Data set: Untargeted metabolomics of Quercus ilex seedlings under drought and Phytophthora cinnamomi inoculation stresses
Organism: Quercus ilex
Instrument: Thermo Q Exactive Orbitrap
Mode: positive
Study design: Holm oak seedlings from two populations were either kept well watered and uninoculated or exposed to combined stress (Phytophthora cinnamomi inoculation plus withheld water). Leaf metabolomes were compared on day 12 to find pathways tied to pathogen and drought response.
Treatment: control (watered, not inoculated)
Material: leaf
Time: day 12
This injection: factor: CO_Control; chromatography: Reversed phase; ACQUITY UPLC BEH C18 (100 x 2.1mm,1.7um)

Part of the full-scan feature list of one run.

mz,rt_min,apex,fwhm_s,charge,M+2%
137.132,7.06,2.5e6,3,-,-
335.133,7.06,1.6e6,5,-,-
497.237,7.06,1.4e6,3,1,-
385.292,7.07,6.5e6,3,1,-
466.264,7.07,5.6e6,3,1,4
363.310,7.07,1.9e6,3,1,-
545.328,7.08,8.4e6,4,1,-
538.285,7.09,1.9e6,4,-,-
637.282,7.09,1.9e6,4,1,-
595.143,7.10,2.5e6,3,1,-
617.125,7.10,2.0e6,3,1,-
309.096,7.10,1.6e6,3,1,-
503.248,7.10,1.5e6,3,1,-
191.143,7.10,5.3e6,6,1,-
539.209,7.10,1.4e6,4,1,-
401.286,7.11,4.3e6,3,1,-
393.187,7.11,3.9e6,3,1,-
209.114,7.11,3.1e6,3,1,-
203.179,7.11,3.0e6,4,1,-
221.153,7.11,2.9e6,3,1,-
423.234,7.11,2.6e6,3,1,-
221.189,7.11,2.3e6,3,1,-
413.214,7.11,1.9e6,3,1,-
351.141,7.12,3.3e6,3,1,-
493.203,7.12,1.4e6,3,1,-
214.089,7.13,2.1e6,64,-,-
133.049,7.14,1.8e6,1,-,-
649.282,7.15,9.9e6,3,1,9
516.128,7.15,4.8e6,3,1,-
508.274,7.15,2.9e6,3,1,-
644.326,7.15,2.8e6,3,1,-
614.316,7.15,1.2e7,3,1,8
433.206,7.15,8.3e6,3,1,-
295.102,7.15,7.4e6,3,1,-
415.195,7.15,6.5e6,3,1,-
151.111,7.15,6.2e6,4,-,-
145.049,7.15,5.6e6,4,1,-
597.289,7.15,5.3e6,3,1,-
397.185,7.15,4.1e6,3,1,-
942.452,7.15,3.7e6,3,1,12
183.138,7.15,3.5e6,3,1,-
85.028,7.15,3.4e6,4,-,-
133.049,7.15,2.9e6,1,-,-
97.028,7.15,2.7e6,3,-,-
163.060,7.15,2.4e6,3,-,-
318.122,7.15,2.1e6,3,2,-
265.091,7.15,1.5e6,2,-,-
545.257,7.15,1.4e6,3,1,-
589.196,7.15,1.4e6,2,1,-
123.117,7.16,1.3e7,3,-,-
482.190,7.16,7.1e6,3,2,-
283.153,7.16,4.6e6,3,1,-
291.038,7.16,3.1e6,4,1,-
501.172,7.16,3.0e6,3,1,-
313.164,7.16,2.2e6,4,1,-
115.039,7.16,2.2e6,3,-,-
379.174,7.16,2.0e6,3,1,-
241.070,7.16,1.5e6,3,-,-
312.128,7.16,1.5e6,3,-,-
267.158,7.17,3.2e6,4,1,-
259.081,7.17,3.0e6,3,1,-
195.135,7.17,2.7e6,3,1,-
547.169,7.17,2.6e6,4,-,-
129.054,7.17,2.3e6,12,-,-
325.273,7.18,3.8e6,3,1,-
363.310,7.18,2.8e6,3,1,-
331.174,7.18,2.1e6,4,-,-
559.214,7.18,1.9e6,3,1,-
325.128,7.18,1.7e6,6,1,-
931.413,7.18,1.7e6,3,1,-
383.276,7.18,9.9e6,3,1,-
385.292,7.18,5.6e6,3,1,-
289.252,7.18,1.9e6,4,1,-
474.192,7.18,1.4e6,3,2,-
307.263,7.19,2.7e6,8,1,-
464.248,7.19,1.3e7,3,1,3
439.229,7.19,1.8e6,3,1,-
361.294,7.19,1.6e6,9,1,-
531.174,7.20,1.6e6,3,1,-
599.305,7.20,1.4e6,3,1,-
621.287,7.20,4.1e6,3,1,9
429.211,7.20,2.4e6,7,1,-
579.263,7.20,1.6e6,3,-,-
243.088,7.21,6.9e6,3,2,-
596.290,7.21,3.4e6,3,-,-
525.362,7.22,2.7e6,10,-,-
545.328,7.23,8.3e6,5,1,-
513.230,7.23,3.7e6,4,1,-
531.219,7.23,2.9e6,3,1,-
529.261,7.23,2.3e6,4,-,-
593.219,7.23,1.7e6,3,1,-
559.271,7.23,1.6e6,3,1,-
526.264,7.23,1.4e6,3,1,-
521.258,7.23,3.3e6,3,1,-
547.169,7.23,3.0e6,3,-,-
551.245,7.23,2.8e6,3,1,-
947.407,7.24,3.9e6,3,1,20
482.190,7.24,3.0e6,3,2,-
115.039,7.24,2.9e6,3,-,-
475.200,7.24,1.8e6,3,2,-
466.264,7.25,1.3e7,3,1,5
223.130,7.25,7.2e6,3,1,-
183.138,7.25,5.8e6,3,1,-
463.216,7.25,2.6e6,3,1,-
516.128,7.25,2.4e6,3,-,-
533.189,7.25,2.3e6,4,1,-
165.127,7.25,2.3e6,3,1,-
637.282,7.25,2.0e6,3,1,-
133.049,7.25,1.8e6,3,-,-
317.195,7.25,1.7e6,3,-,-
137.132,7.25,5.7e6,3,1,-
329.159,7.25,2.4e6,8,1,-
201.148,7.25,1.6e6,3,-,-
221.153,7.26,4.7e6,3,1,-
153.127,7.26,3.0e6,4,1,-
343.284,7.26,2.2e6,4,1,-
147.116,7.26,2.1e6,4,-,-
399.271,7.26,1.9e6,3,1,-
243.135,7.26,1.4e6,3,-,-
135.116,7.27,7.4e6,3,1,-
255.090,7.27,3.1e6,3,1,-
288.180,7.27,2.0e6,3,1,-
237.184,7.27,1.5e6,4,-,-
253.143,7.27,1.1e7,3,1,-
271.153,7.27,6.1e6,3,1,-
235.132,7.27,4.1e6,3,1,-
279.156,7.27,3.8e6,3,1,-
395.239,7.27,1.7e6,3,1,-
217.122,7.27,1.4e6,3,-,-
547.344,7.28,1.2e7,8,1,5
271.085,7.28,8.3e6,3,1,-
151.111,7.28,7.5e6,4,1,-
127.111,7.28,6.9e6,3,1,-
641.313,7.28,5.4e6,4,1,9
107.085,7.28,5.1e6,3,-,-
351.141,7.28,2.9e6,3,1,-
545.255,7.28,2.9e6,6,1,-
231.096,7.28,2.0e6,3,-,-
327.289,7.28,1.9e6,6,1,-
135.080,7.28,1.6e6,4,-,-
177.163,7.28,1.5e6,3,-,-
149.132,7.28,1.4e6,5,-,-
423.234,7.28,5.5e6,3,1,-
221.189,7.28,2.6e6,5,1,-
383.242,7.28,2.5e6,3,1,-
629.185,7.28,1.9e6,3,1,-
235.093,7.28,1.7e6,3,-,-
553.261,7.28,1.7e6,4,-,-
237.148,7.28,1.5e6,3,-,-
619.331,7.28,1.4e6,4,1,-
575.245,7.29,2.5e6,3,1,-
575.281,7.29,2.2e6,3,1,-
229.083,7.29,1.3e7,3,1,-
515.224,7.29,2.8e6,4,1,-
123.044,7.30,4.4e6,3,1,-
533.235,7.30,3.0e6,4,1,-
441.245,7.30,1.4e6,4,-,-
224.128,7.30,1.4e6,3,-,-
521.258,7.30,3.0e6,3,1,-
490.204,7.30,1.6e6,3,1,-
684.342,7.31,2.0e6,2,1,-
291.268,7.31,1.8e6,5,1,-
239.200,7.31,1.8e6,3,1,-
689.298,7.31,9.2e6,3,1,9
679.329,7.31,2.6e6,3,1,-
282.158,7.31,1.5e6,4,2,-
657.347,7.31,1.5e6,3,1,-
252.156,7.32,1.9e6,3,1,-
230.175,7.32,1.5e6,3,-,-
367.151,7.32,3.1e6,3,1,-
644.950,7.35,1.7e6,3,2,-
555.276,7.35,3.4e6,6,1,-
499.214,7.36,9.5e6,6,1,4
494.259,7.37,2.4e6,7,1,-
517.240,7.37,1.5e6,4,1,-
547.250,7.37,1.5e6,4,1,-
483.219,7.38,8.7e6,3,1,-
214.180,7.38,2.3e6,4,1,-
135.116,7.39,5.7e6,4,1,-
255.090,7.39,4.9e6,3,1,-
268.188,7.39,2.5e6,4,1,-
250.096,7.39,1.9e6,3,-,-
478.264,7.39,4.8e6,3,1,-
637.154,7.39,3.6e6,3,1,12
659.136,7.39,2.9e6,3,1,9
129.054,7.39,2.2e6,106,-,-
219.174,7.39,1.8e6,6,1,-
477.245,7.39,1.5e6,4,1,-
543.313,7.39,1.4e6,16,-,-
615.206,7.40,2.8e6,3,1,-
249.109,7.40,2.6e6,3,-,-
637.188,7.40,2.5e6,3,1,12
513.230,7.40,1.8e6,4,1,-
439.229,7.41,4.9e6,3,1,-
466.264,7.41,2.9e6,14,1,-
223.169,7.41,1.6e6,3,-,-
317.195,7.41,1.5e6,4,1,-
572.269,7.41,1.4e6,3,1,-
547.344,7.42,1.3e7,4,1,5
577.224,7.42,7.8e6,3,1,6
251.161,7.42,4.3e6,3,1,-
213.146,7.42,4.0e6,3,1,-
525.362,7.42,3.9e6,4,1,-
231.135,7.42,2.8e6,4,1,-
193.158,7.42,2.1e6,3,1,-
211.169,7.42,1.9e6,4,1,-
485.235,7.42,1.7e6,4,1,-
282.158,7.42,1.5e6,4,2,-
279.193,7.43,2.8e6,3,1,-
257.211,7.43,1.5e6,3,-,-
551.245,7.43,2.8e6,3,1,-
439.193,7.44,3.9e6,4,1,-
343.284,7.44,1.6e6,6,1,-
641.313,7.45,5.1e6,6,1,-
619.331,7.45,2.6e6,6,1,-
291.120,7.45,1.5e6,3,-,-
177.163,7.45,1.4e6,4,-,-
125.986,7.46,6.1e6,47,-,-
423.234,7.46,2.4e6,4,1,-
238.177,7.46,9.2e6,3,1,-
216.195,7.46,8.6e6,3,1,-
701.492,7.47,2.9e6,3,2,-
690.501,7.47,1.5e6,3,2,-
679.511,7.47,1.4e6,3,2,-
487.214,7.48,7.1e6,4,1,-
123.117,7.48,5.0e6,4,1,-
348.201,7.48,2.5e6,3,1,-
313.164,7.48,1.9e6,6,1,-
482.259,7.48,1.8e6,4,1,-
471.219,7.49,8.9e6,10,1,5
577.224,7.49,5.8e6,3,1,7
441.245,7.49,1.7e6,5,1,-
507.221,7.50,1.9e6,3,1,-
542.259,7.50,1.4e6,3,1,-
547.214,7.51,1.3e7,3,1,6
541.224,7.51,5.5e6,3,1,-
237.184,7.51,1.6e6,4,1,-
439.229,7.52,5.8e6,3,1,-
527.245,7.53,2.8e6,3,1,-
485.201,7.53,3.5e6,3,1,-
507.183,7.54,3.3e6,3,1,-
541.298,7.54,2.0e6,4,1,-
177.054,7.55,8.0e6,3,1,-
545.328,7.55,6.8e6,4,1,-
149.023,7.55,6.4e6,3,1,-
223.096,7.55,5.6e6,3,1,-
539.283,7.55,4.0e6,7,1,-
515.284,7.55,3.5e6,9,1,-
531.277,7.55,2.1e6,4,1,-
163.039,7.55,1.6e6,3,-,-
181.049,7.55,1.4e6,3,-,-
501.230,7.55,1.4e6,4,1,-
307.262,7.57,4.0e6,4,1,-
153.127,7.58,1.8e6,4,-,-
289.252,7.58,1.6e6,4,1,-
325.273,7.58,1.4e6,4,1,-
125.986,7.58,6.5e6,3,-,-
293.172,7.58,3.7e6,3,1,-
758.034,7.58,2.9e6,4,2,-
341.266,7.58,1.9e6,8,-,-
193.158,7.59,1.5e6,7,-,-
547.214,7.60,8.4e6,3,1,6
339.177,7.60,4.6e6,3,1,-
519.183,7.60,1.6e6,5,-,-
203.179,7.61,1.1e7,3,1,-
423.234,7.61,7.0e6,3,1,-
221.189,7.61,2.0e6,4,1,-
147.116,7.61,1.5e6,4,-,-
221.114,7.62,1.0e7,3,1,-
181.122,7.62,7.9e6,3,1,-
199.132,7.62,5.6e6,3,1,-
213.148,7.62,1.7e6,3,1,-
369.169,7.63,4.6e6,3,1,-
439.229,7.63,3.4e6,3,1,-
441.245,7.63,1.5e6,8,-,-
201.163,7.63,1.4e6,3,1,-
409.161,7.63,3.3e6,3,1,-
639.297,7.63,3.1e6,3,1,9
263.164,7.65,3.1e6,3,1,-
575.282,7.65,1.9e6,4,1,-
98.984,7.66,1.1e7,175,-,-
125.986,7.66,7.1e6,4,-,-
177.163,7.66,1.6e6,3,1,-
269.208,7.67,1.9e6,3,1,-
195.174,7.67,1.5e6,3,1,-
235.130,7.67,1.5e6,3,-,-
814.576,7.68,1.9e6,4,2,-
180.135,7.69,7.3e6,3,1,-
277.177,7.70,1.9e6,5,1,-
381.260,7.71,1.5e6,9,1,-
383.276,7.72,1.0e7,5,1,-
125.986,7.73,7.3e6,5,-,-
233.151,7.74,2.4e6,3,1,-
175.148,7.74,1.5e6,3,1,-
503.151,7.75,2.1e6,3,1,-
149.096,7.75,1.5e6,4,-,-
423.234,7.77,8.8e6,3,1,3
125.986,7.77,7.0e6,2,-,-
418.279,7.77,2.1e6,3,1,-
203.179,7.77,1.0e7,4,1,-
485.235,7.77,1.5e6,3,1,-
555.276,7.78,5.2e6,6,1,-
221.189,7.78,2.1e6,6,-,-
363.310,7.79,5.4e6,4,1,-
327.289,7.79,3.5e6,4,1,-
291.268,7.79,3.3e6,4,1,-
545.328,7.79,2.8e6,5,-,-
279.192,7.79,2.3e6,5,1,-
345.299,7.79,2.3e6,4,1,-
309.278,7.79,2.0e6,4,1,-
441.245,7.79,1.7e6,4,1,-
125.986,7.80,7.2e6,3,-,-
535.250,7.80,1.5e6,5,1,-
817.345,7.82,3.2e6,3,1,13
268.188,7.82,1.7e6,3,1,-
543.313,7.84,3.4e6,3,1,-
231.135,7.85,1.8e6,3,1,-
251.125,7.85,3.4e6,3,1,-
227.104,7.85,1.9e6,3,1,-
235.166,7.87,2.2e6,4,-,-
529.334,7.88,8.7e6,4,1,5
464.193,7.88,3.0e6,3,2,-
905.397,7.88,1.9e6,3,1,15
258.206,7.89,1.9e6,3,1,-
625.318,7.89,1.6e6,9,1,-
527.245,7.89,3.5e6,8,1,-
351.213,7.89,2.7e6,3,1,-
383.276,7.90,1.0e7,4,1,-
229.179,7.90,3.8e6,4,1,-
251.161,7.90,3.2e6,3,1,-
621.193,7.90,2.4e6,5,1,9
409.182,7.92,1.4e6,3,1,-
84.959,7.92,1.1e7,46,-,-
555.276,7.92,3.6e6,4,1,-
359.075,7.92,1.8e6,3,1,-
381.057,7.92,1.7e6,3,1,-
315.192,7.92,1.4e6,3,1,-
279.093,7.95,2.7e6,3,1,-
250.177,7.95,9.9e6,4,1,-
165.127,7.95,1.5e6,3,1,-
313.140,7.95,1.4e6,3,1,-
125.986,7.96,7.9e6,10,-,-
673.391,7.96,3.6e6,4,1,9
453.335,7.96,1.6e6,3,1,-
517.240,7.96,1.4e6,3,1,-
139.054,7.97,1.4e6,174,-,-
249.146,7.98,1.4e6,5,-,-
277.177,7.99,5.6e6,3,1,-
255.195,7.99,1.9e6,3,1,-
423.234,7.99,8.1e6,3,1,3
221.189,7.99,3.2e6,4,1,-
203.179,8.00,6.1e6,4,1,-
367.281,8.00,7.2e6,7,1,3
233.151,8.00,2.6e6,3,1,-
193.158,8.01,2.9e6,3,1,-
527.318,8.01,1.5e6,7,1,-
184.985,8.03,2.5e6,198,-,-
537.266,8.05,2.8e6,8,1,-
279.192,8.05,2.1e6,6,1,-
521.271,8.05,1.6e6,7,1,-
239.125,8.06,1.6e6,3,1,-
531.349,8.07,1.2e7,3,1,6
277.177,8.07,7.1e6,3,1,-
539.282,8.07,3.1e6,5,1,-
255.195,8.07,2.6e6,3,1,-
421.219,8.07,2.0e6,6,1,-
293.283,8.07,1.8e6,5,1,-
423.198,8.07,1.8e6,3,1,-
509.367,8.07,1.7e6,4,1,-
805.172,8.07,1.5e6,5,1,-
783.190,8.07,1.5e6,5,1,14
274.161,8.08,1.4e6,3,2,-
125.986,8.09,8.2e6,13,-,-
367.151,8.09,1.9e6,3,1,-
327.158,8.09,1.5e6,3,1,-
383.276,8.10,7.9e6,3,1,-
307.262,8.10,1.6e6,4,1,-
689.386,8.12,1.8e6,3,1,10
409.161,8.12,1.6e6,3,-,-
385.292,8.14,1.7e6,5,1,-
355.245,8.17,2.3e6,3,1,-
333.263,8.17,1.9e6,3,1,-
237.184,8.18,1.9e6,3,1,-
509.367,8.19,2.4e6,3,1,-
367.151,8.19,2.2e6,3,1,-
527.245,8.19,1.4e6,3,1,-
531.350,8.19,1.1e7,4,1,5
291.268,8.19,2.1e6,4,1,-
309.278,8.19,1.9e6,3,1,-
521.271,8.19,1.7e6,3,-,-
327.158,8.19,1.6e6,3,1,-
529.334,8.20,1.1e7,3,1,-
353.229,8.20,4.5e6,3,1,-
251.059,8.20,4.2e6,3,1,-
341.266,8.20,3.1e6,8,1,-
671.375,8.20,2.0e6,3,1,-
273.153,8.20,1.7e6,3,2,-
227.164,8.20,1.5e6,3,1,-
453.335,8.20,3.6e6,3,1,-
557.292,8.20,3.1e6,6,1,-
